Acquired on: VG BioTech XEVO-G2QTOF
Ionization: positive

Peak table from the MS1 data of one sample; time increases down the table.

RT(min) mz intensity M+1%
0.07 187.965 1.5e2 -
0.09 97.970 1.8e2 -
0.10 169.975 1.7e2 -
0.10 187.959 1.2e2 -
0.10 171.991 2.3e2 -
0.11 161.968 1.7e2 -
0.11 159.965 3.5e2 -
0.11 156.963 1.8e2 -
0.11 147.931 1.2e2 -
0.12 145.931 1.8e2 -
0.12 145.952 1.2e2 -
0.12 199.987 1.1e2 -
0.12 223.061 1.3e2 -
0.14 142.963 1.3e2 -
0.14 96.961 1.5e2 -
0.14 158.002 1.3e2 -
0.15 186.982 1.6e2 -
0.15 142.958 1.4e2 -
0.16 136.950 1.2e2 -
0.17 143.959 3.0e2 -
0.17 142.965 1.5e2 -
0.20 275.889 1.2e2 -
0.20 184.961 1.3e2 -
0.20 241.883 1.2e2 -
0.21 169.978 1.5e2 -
0.22 117.936 2.0e2 -
0.22 149.932 1.2e2 -
0.23 139.965 1.4e2 -
0.26 149.926 1.1e2 -
0.26 184.988 2.3e2 -
0.26 107.952 1.4e2 -
0.27 161.965 2.0e2 -
0.27 117.933 1.4e2 -
0.28 143.957 3.0e2 -
0.29 171.989 1.4e2 -
0.29 158.002 1.5e2 -
0.30 113.965 2.2e2 -
0.30 142.958 2.1e2 -
0.30 186.983 1.6e2 -
0.31 169.978 1.7e2 -
0.32 161.968 1.3e2 -
0.32 118.945 1.5e2 -
0.32 142.963 1.4e2 -
0.32 149.928 1.1e2 -
0.36 182.963 1.8e2 -
0.36 184.990 1.7e2 -
0.36 145.950 1.2e2 -
0.37 139.966 1.5e2 -
0.37 154.965 1.3e2 -
0.38 97.970 1.2e2 -
0.38 143.959 1.8e2 -
0.40 96.961 1.7e2 -
0.40 171.995 2.6e2 -
0.40 149.930 1.3e2 -
0.40 107.952 1.3e2 -
0.41 117.935 2.0e2 -
0.41 139.963 1.7e2 -
0.42 156.964 1.8e2 -
0.43 97.966 1.7e2 -
0.43 169.976 1.3e2 -
0.43 199.987 1.2e2 -
0.44 161.970 1.1e2 -
0.45 159.971 1.5e2 -
0.45 139.957 1.2e2 -
0.45 146.934 1.2e2 -
0.45 163.939 3.0e2 -
0.46 107.950 1.2e2 -
0.46 139.962 2.8e2 -
0.47 145.954 1.6e2 -
0.50 182.963 1.4e2 -
0.51 154.990 1.7e2 -
0.52 184.985 3.2e2 -
0.52 223.067 1.1e2 -
0.52 145.934 1.1e2 -
0.52 143.958 2.6e2 -
0.52 172.978 1.1e2 -
0.53 169.976 1.7e2 -
0.54 96.961 1.4e2 -
0.54 113.965 3.4e2 -
0.54 118.942 2.4e2 -
0.56 163.945 1.6e2 -
0.56 154.966 1.4e2 -
0.57 107.951 1.5e2 -
0.58 187.961 1.5e2 -
0.58 182.961 1.2e2 -
0.58 159.967 3.4e2 -
0.59 184.988 1.9e2 19
0.59 145.954 1.3e2 -
0.59 139.966 1.7e2 -
0.59 142.953 1.3e2 -
0.60 199.987 1.5e2 -
0.60 163.939 2.7e2 -
0.61 145.930 1.6e2 -
0.61 159.967 2.6e2 -
0.62 117.933 1.8e2 -
0.62 113.963 3.0e2 -
0.62 184.985 2.6e2 -
0.66 112.018 1.1e2 -
0.66 97.969 1.1e2 -
0.67 118.943 2.2e2 -
0.67 171.990 1.2e2 -
0.67 156.966 2.7e2 -
0.68 184.989 1.9e2 -
0.69 184.980 1.6e2 -
0.73 158.016 3.3e2 -
0.73 100.023 1.6e2 -
0.73 317.897 1.2e2 -
0.75 107.001 2.4e2 -
0.75 414.876 2.3e2 -
0.75 140.961 2.3e2 -
0.75 172.978 1.3e2 -
0.87 116.032 1.2e2 -
0.89 160.096 3.3e2 -
0.89 104.070 1.1e2 -
0.93 158.961 3.1e2 -
0.94 276.117 3.4e2 -
0.94 203.047 3.4e2 -
0.94 129.017 3.3e2 -
0.94 111.044 2.5e2 -
0.94 70.065 2.3e2 -
0.94 109.026 1.2e2 -
0.96 411.154 3.6e2 -
0.96 558.085 3.0e2 -
0.96 426.164 3.0e2 -
0.96 189.038 2.7e2 -
0.96 95.012 2.7e2 -
0.96 163.062 2.4e2 -
0.96 379.174 2.4e2 -
0.96 99.043 2.1e2 -
0.96 69.033 2.1e2 -
0.96 525.177 2.1e2 -
0.96 233.982 2.0e2 -
0.96 279.041 1.9e2 -
0.96 370.084 1.8e2 -
0.96 144.101 1.5e2 -
0.96 106.049 1.4e2 -
0.96 140.107 1.4e2 -
0.97 664.118 1.4e2 -
0.97 247.038 1.4e2 -
0.97 448.161 1.3e2 -
0.99 277.031 3.1e2 -
0.99 115.038 3.0e2 -
0.99 158.113 2.4e2 -
0.99 142.085 1.1e2 -
1.01 368.007 2.1e2 -
1.03 605.017 1.6e2 -
1.03 495.003 1.2e2 -
1.06 405.014 2.6e2 -
1.06 144.980 2.2e2 -
1.06 233.978 1.3e2 -
1.06 333.957 1.2e2 -
1.06 323.977 1.1e2 -
1.07 89.021 2.2e2 -
1.07 182.985 1.3e2 -
1.07 216.965 2.6e2 -
1.07 247.044 1.6e2 -
1.07 230.982 1.6e2 -
1.08 230.987 2.1e2 -
1.08 449.030 1.1e2 -
1.09 321.952 2.2e2 -
1.09 285.920 1.4e2 -
1.09 172.059 1.3e2 -
1.09 229.977 2.9e2 -
1.09 231.963 1.1e2 -
1.10 404.995 1.2e2 -
1.11 177.955 1.9e2 -
1.11 396.041 1.4e2 -
1.11 89.023 1.1e2 -
1.12 302.070 2.4e2 -
1.12 231.976 1.4e2 -
1.12 233.055 1.3e2 -
1.12 172.976 1.3e2 -
1.12 129.020 2.4e2 -
1.12 154.992 1.4e2 -
1.13 286.921 2.3e2 -
1.13 206.958 1.7e2 -
1.13 159.945 1.5e2 -
1.13 277.031 1.3e2 -
1.13 241.929 1.1e2 -
1.14 141.018 2.2e2 -
1.14 127.038 1.2e2 -
1.15 230.951 1.3e2 -
1.15 246.096 3.6e2 -
1.15 175.023 3.3e2 -
1.16 113.963 3.2e2 -
1.16 150.060 2.8e2 -
1.16 131.033 1.9e2 -
1.16 95.012 2.8e2 -
1.16 302.065 2.5e2 -
1.16 229.975 2.0e2 -
1.16 286.915 1.7e2 -
1.16 85.027 1.1e2 -
1.17 72.081 3.4e2 -
1.17 310.087 3.3e2 -
1.17 230.989 2.0e2 -
1.17 309.106 1.5e2 -
1.17 133.032 1.4e2 -
1.17 143.031 1.2e2 -
1.20 116.070 2.4e2 -
1.20 335.941 1.6e2 -
